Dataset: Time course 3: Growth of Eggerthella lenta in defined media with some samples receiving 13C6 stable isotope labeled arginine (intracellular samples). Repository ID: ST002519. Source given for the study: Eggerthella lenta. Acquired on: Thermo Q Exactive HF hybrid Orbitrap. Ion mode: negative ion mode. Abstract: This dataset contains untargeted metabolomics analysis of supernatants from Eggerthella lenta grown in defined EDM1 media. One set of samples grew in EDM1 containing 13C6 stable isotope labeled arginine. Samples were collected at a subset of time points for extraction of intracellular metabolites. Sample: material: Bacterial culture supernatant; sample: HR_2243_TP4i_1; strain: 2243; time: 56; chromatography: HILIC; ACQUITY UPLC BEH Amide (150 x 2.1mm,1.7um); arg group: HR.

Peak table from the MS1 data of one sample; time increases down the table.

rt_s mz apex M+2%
260 197.8082 2.1e4 -
260 146.9709 1.7e4 -
260 263.8898 1.4e4 -
260 176.8174 1.9e5 -
260 180.8131 1.4e5 -
260 195.8111 1.6e4 -
260 186.1138 1.3e4 -
263 447.1347 5.1e4 -
263 91.0203 5.0e4 -
263 61.9976 3.4e4 -
263 247.8925 2.6e4 -
263 182.8106 2.4e4 -
264 90.9881 6.0e4 -
264 112.9641 3.8e4 -
264 194.0824 1.9e4 -
264 165.0193 1.7e4 -
264 268.9352 1.5e4 -
264 249.9224 1.4e4 -
265 61.9796 4.7e4 -
265 339.8386 3.9e4 -
265 190.8806 2.6e4 -
265 212.0193 2.4e4 -
265 112.9901 1.7e4 -
267 356.8293 1.4e4 -
268 200.0389 1.8e4 -
268 219.9188 1.3e4 -
269 316.9096 1.6e4 -
269 108.9357 1.8e4 -
270 104.0071 4.7e4 -
270 186.9057 1.5e4 -
270 100.9462 1.5e4 -
270 100.9050 1.3e4 -
270 211.9148 1.3e4 -
271 134.0473 1.8e5 -
271 130.0510 1.0e5 -
271 190.9248 3.9e4 -
271 113.0075 3.6e4 -
271 155.8742 2.1e4 -
271 214.8682 2.1e4 -
271 216.8842 1.8e4 -
271 102.9337 1.7e4 -
271 241.9686 1.6e4 -
271 112.9809 1.6e4 -
272 292.8965 7.9e4 -
272 245.8950 1.5e5 -
272 195.9061 1.2e5 -
272 186.8977 8.9e4 -
272 265.8774 7.9e4 -
272 170.8842 7.3e4 -
272 213.9169 2.6e4 -
272 294.8968 2.1e4 -
272 244.8972 2.0e4 -
272 192.8998 1.5e4 -
273 212.8849 1.6e5 -
273 239.9037 1.2e5 -
273 226.9092 7.5e4 -
273 192.9329 2.2e4 -
273 166.8918 2.0e4 -
273 60.4752 1.5e4 -
273 368.8580 1.4e4 -
273 321.9040 1.3e4 -
274 90.9884 5.7e4 -
274 228.9047 3.2e4 -
274 124.9840 2.9e4 -
275 159.8869 3.7e4 -
275 326.0370 3.5e4 -
275 127.0765 1.8e4 -
275 149.9132 1.5e4 -
276 171.0664 1.2e5 -
276 182.9194 2.8e4 -
276 187.8575 2.3e4 -
276 263.9199 2.1e4 -
276 157.8720 1.4e4 -
276 118.0299 1.3e4 -
277 103.0038 1.1e5 -
277 366.8577 4.1e4 -
277 92.9291 3.3e4 -
277 267.8745 2.5e4 -
277 217.8779 2.4e4 -
277 354.0319 1.8e4 -
277 240.9023 1.2e5 -
277 161.8848 2.4e4 -
277 187.8888 2.1e4 -
277 188.8878 1.7e4 -
277 184.9150 1.6e4 -
277 100.9050 1.3e4 -
278 235.0825 1.4e5 -
278 298.0783 5.1e4 -
278 208.0811 2.4e4 -
278 210.8842 1.6e4 -
278 894.5890 1.4e4 -
278 146.9319 1.3e4 -
279 213.8835 7.4e4 -
279 190.8886 2.9e4 -
279 222.9136 2.2e4 -
279 184.8899 2.1e4 -
279 212.0165 1.9e4 -
279 199.0284 1.8e4 -
279 895.5925 1.6e4 -
279 220.1015 1.5e4 -
279 203.9369 1.5e4 -
280 63.9926 2.1e4 -
280 216.8835 1.6e4 -
280 207.0777 1.3e4 -
280 100.9049 1.4e4 -
281 148.9188 6.0e4 -
281 103.9202 3.9e4 -
281 112.9882 3.6e4 -
281 187.9102 2.2e4 -
281 146.9415 2.2e4 -
281 151.0071 1.6e4 -
281 219.9300 1.4e4 -
281 178.9161 1.3e4 -
282 61.9976 4.5e4 -
282 185.0126 3.5e4 -
282 242.8999 2.8e4 -
282 124.8912 2.7e4 -
282 355.8498 1.8e4 -
282 89.9258 1.5e4 -
282 352.8529 1.3e4 -
284 90.9882 5.9e4 -
284 212.1349 1.5e4 -
284 189.8106 1.4e4 -
284 150.9345 1.4e4 -
285 214.8234 2.7e4 -
285 148.9390 2.3e4 -
286 215.8808 7.0e4 -
286 140.9861 6.0e4 -
286 275.9062 3.8e4 -
286 222.0774 1.8e4 -
286 126.0309 1.8e4 -
286 337.8617 1.6e4 -
286 215.0743 1.3e4 -
286 130.0510 1.2e5 -
286 122.8941 7.0e4 -
286 180.9191 3.9e4 -
286 147.9392 3.9e4 -
286 214.9364 3.1e4 -
286 188.8948 2.7e4 -
286 223.9122 1.8e4 -
286 348.8596 1.8e4 -
286 370.8396 1.7e4 -
286 241.9665 1.6e4 -
287 280.0426 1.9e4 -
287 190.9181 1.7e4 -
287 160.0810 1.6e4 -
287 180.1087 1.6e4 -
288 307.0617 1.9e5 -
288 243.0624 1.2e5 -
288 289.0681 8.9e4 -
288 244.0658 7.5e4 -
288 308.0650 6.9e4 -
288 290.0714 6.3e4 -
288 279.0392 3.5e4 -
288 291.0748 2.7e4 -
288 245.0691 2.6e4 -
288 358.0590 2.0e4 -
289 357.0555 3.1e4 -
289 340.8548 1.9e4 -
289 163.9137 1.6e4 -
289 145.9418 1.0e5 -
289 135.0313 6.2e4 -
289 140.9862 5.8e4 -
289 206.9219 2.2e4 -
289 136.0346 1.4e4 -
289 212.0868 1.4e4 -
290 180.0160 3.9e4 -
290 190.8813 3.4e4 -
290 214.8211 3.0e4 -
290 335.8623 2.5e4 -
290 146.9053 2.4e4 -
290 212.0188 2.3e4 -
290 285.1264 1.7e4 -
290 146.9689 1.7e4 -
290 241.8319 1.4e4 -
291 312.0953 1.5e5 -
291 90.9874 5.7e4 -
291 315.1058 3.0e4 -
291 331.0924 2.7e4 -
291 132.0489 2.3e4 -
291 190.9384 1.8e4 -
291 214.8915 1.5e4 -
291 303.0700 1.4e4 -
292 313.0987 1.6e5 -
292 314.1022 7.9e4 -
292 329.0855 6.0e4 -
292 330.0890 5.4e4 -
292 135.0507 1.9e4 -
292 196.9220 1.6e4 -
292 302.0663 1.5e4 -
292 207.9310 3.7e4 -
292 218.8764 2.3e4 -
293 338.8593 4.0e4 -
293 191.9285 3.3e4 -
293 357.8265 1.6e4 -
293 359.1255 1.5e4 -
294 336.8590 1.3e5 -
294 403.8318 3.0e4 -
294 324.8466 1.7e4 -
294 404.8467 1.3e4 -
294 101.9520 2.0e4 -
294 190.9201 1.5e4 -
294 185.8960 1.4e4 -
294 204.0879 1.3e4 -
295 189.9317 1.9e5 -
295 144.9433 1.0e5 -
295 183.8982 2.5e4 -
295 225.8976 2.4e4 -
295 214.8251 2.4e4 -
295 100.9535 2.2e4 -
295 212.1343 2.1e4 -
295 334.8639 1.8e4 -
295 187.8513 1.4e4 -
296 353.8491 3.4e4 -
296 146.9073 1.9e4 -
296 163.9083 1.3e4 -
297 482.7900 2.0e4 -
298 209.9190 2.5e4 -
298 104.9281 2.3e4 -
298 289.9431 1.5e4 -
298 268.1404 1.3e4 -
298 328.8288 1.3e4 -
298 61.9972 4.8e4 -
298 190.9763 3.1e4 -
298 214.9381 2.8e4 -
298 146.9717 2.7e4 -
298 214.8914 1.5e4 -
299 190.9386 1.7e4 -
299 105.0173 1.5e4 -
300 116.9286 2.0e5 -
300 343.8206 1.6e4 -
301 163.9289 6.6e4 -
301 307.8562 4.2e4 -
301 207.8370 1.3e4 -
302 195.8946 2.2e4 -
302 156.0303 1.8e4 -
303 261.8926 1.7e4 -
303 162.0231 2.5e4 -
303 297.8274 1.8e4 -
303 189.8119 1.5e4 -
304 285.9088 4.1e4 -
304 176.9493 1.9e4 -
305 87.0088 5.7e4 -
305 93.0080 4.2e4 -
305 255.8956 1.5e4 -
305 148.9702 1.5e4 -
306 75.0088 5.9e4 -
306 123.9020 4.1e4 -
306 192.9109 2.9e4 -
306 275.8799 2.7e4 -
306 236.9009 1.9e4 -
306 282.9146 1.7e4 -
306 187.8511 1.5e4 -
306 100.9049 1.3e4 -
307 116.9286 1.8e5 -
307 194.1035 5.7e4 -
307 187.9081 3.3e4 -
307 212.1309 2.3e4 -
308 111.0201 1.4e5 -
308 199.8870 8.8e4 -
308 140.9861 5.0e4 -
308 236.1141 2.8e4 -
308 186.8643 2.8e4 -
308 155.8971 2.6e4 -
308 125.8991 1.4e4 -
309 87.0088 7.0e4 -
309 205.9234 2.1e4 -
309 385.8452 2.0e4 -
310 89.0245 1.9e5 -
310 140.9861 5.8e4 -
310 124.9840 5.2e4 -
310 187.8129 3.1e4 -
310 190.8810 2.7e4 -
310 146.9328 1.7e4 -
310 390.8379 1.4e4 -
310 190.9193 1.3e4 -
311 229.8744 2.4e4 -
311 221.8426 1.9e4 -
312 388.8419 3.3e4 -
312 187.8711 1.7e4 -
312 173.1045 1.5e4 -
312 130.0510 1.4e5 -
312 153.9001 7.1e4 -
312 112.9634 2.4e4 -
312 212.0197 2.3e4 -
312 189.8096 1.8e4 -
312 138.9876 1.6e4 -
315 136.8946 1.3e4 -
315 197.9633 4.2e4 -
315 119.0350 4.0e4 -
315 128.0375 1.3e4 -
316 118.0510 1.4e5 -
316 61.9974 4.3e4 -
316 203.1038 3.9e4 -
316 119.0542 3.7e4 -
316 274.1121 2.8e4 -
316 214.9393 2.1e4 -
316 189.9057 2.0e4 -
316 207.0512 1.8e4 -
316 101.0244 1.5e4 -
317 141.0306 3.3e4 -
317 326.8302 3.0e4 -
317 212.1345 2.0e4 -
317 189.9081 1.5e4 -
317 143.0543 1.5e4 -
318 240.9111 6.7e4 -
318 112.9644 2.2e4 -
318 190.9789 1.7e4 -
319 148.0438 3.4e4 -
319 187.8516 1.5e4 -
320 91.0074 1.7e4 -
321 187.9103 2.4e4 -
321 146.9060 1.5e4 -
322 170.9969 3.6e4 -
323 90.9886 4.0e4 -
324 91.0003 2.1e4 -
324 144.9434 6.3e4 -
324 189.8081 1.5e4 -
324 214.9359 1.4e4 -
324 271.9215 1.3e4 -
325 130.0510 1.3e5 -
325 124.9840 1.1e5 -
325 91.0201 5.4e4 -
325 146.0281 3.5e4 -
325 187.8575 3.2e4 -
325 486.7669 1.9e4 -
326 117.0387 2.9e4 -
327 116.9286 1.6e5 -
327 140.9862 5.5e4 -
327 212.0163 1.8e4 -
327 190.8784 1.8e4 -
329 214.0815 1.4e4 -
330 151.0262 5.5e4 -
330 226.0909 1.8e4 -
331 61.9893 2.4e4 -
331 189.9080 1.6e4 -
332 124.9840 1.3e5 -
332 248.0802 5.5e4 -
332 497.1682 3.3e4 -
332 387.8429 2.0e4 -
333 116.9286 1.6e5 -
333 61.9795 4.4e4 -
333 161.0835 3.8e4 -
333 112.9635 2.1e4 -
333 190.8798 1.9e4 -
333 189.8107 1.8e4 -
334 146.9710 1.8e4 -
335 89.0245 1.6e5 -
336 105.9895 1.9e5 -
336 364.8727 1.7e4 -
337 61.9975 4.8e4 -
337 116.9286 1.6e5 -
337 124.9840 1.5e5 -
337 146.0282 5.2e4 -
337 101.9810 2.7e4 -
337 161.0456 2.4e4 -
340 104.0176 5.2e4 -
340 151.9846 4.3e4 -
340 187.8574 3.2e4 -
340 99.0089 2.7e4 -
340 190.9248 2.5e4 -
340 191.9285 2.2e4 -
340 233.9530 2.2e4 -
340 164.0354 1.4e4 -
340 214.8205 1.3e4 -
340 130.0510 1.6e5 -
340 111.0201 1.4e5 -
340 102.0197 1.1e5 -
341 90.9886 4.1e4 -
341 84.0092 3.8e4 -
341 190.9789 1.6e4 -
342 116.9286 1.7e5 -
342 140.9862 6.6e4 -
342 175.9813 5.9e4 -
342 91.0199 5.7e4 -
342 190.9760 2.0e4 -
342 167.8890 1.8e4 -
342 160.8788 1.3e4 -
343 124.9840 1.5e5 -
343 118.0510 1.4e5 -
343 148.0438 3.7e4 -
343 176.0388 3.0e4 -
343 264.9475 2.6e4 -
343 165.8919 2.4e4 -
343 119.0170 1.8e4 -
343 212.0634 1.6e4 -
343 178.0511 1.5e4 -
343 185.9495 1.5e4 -
343 162.8770 1.4e4 -
343 128.0617 1.3e4 -
344 340.8360 4.5e4 -
344 179.9029 1.5e4 -
344 212.0867 1.3e4 -
346 187.9067 2.2e4 -
349 124.9841 1.4e5 -
349 187.8162 2.0e4 -
350 146.0282 2.8e4 -
350 100.9050 1.5e4 -
352 187.9066 2.4e4 -
352 187.8536 1.5e4 -
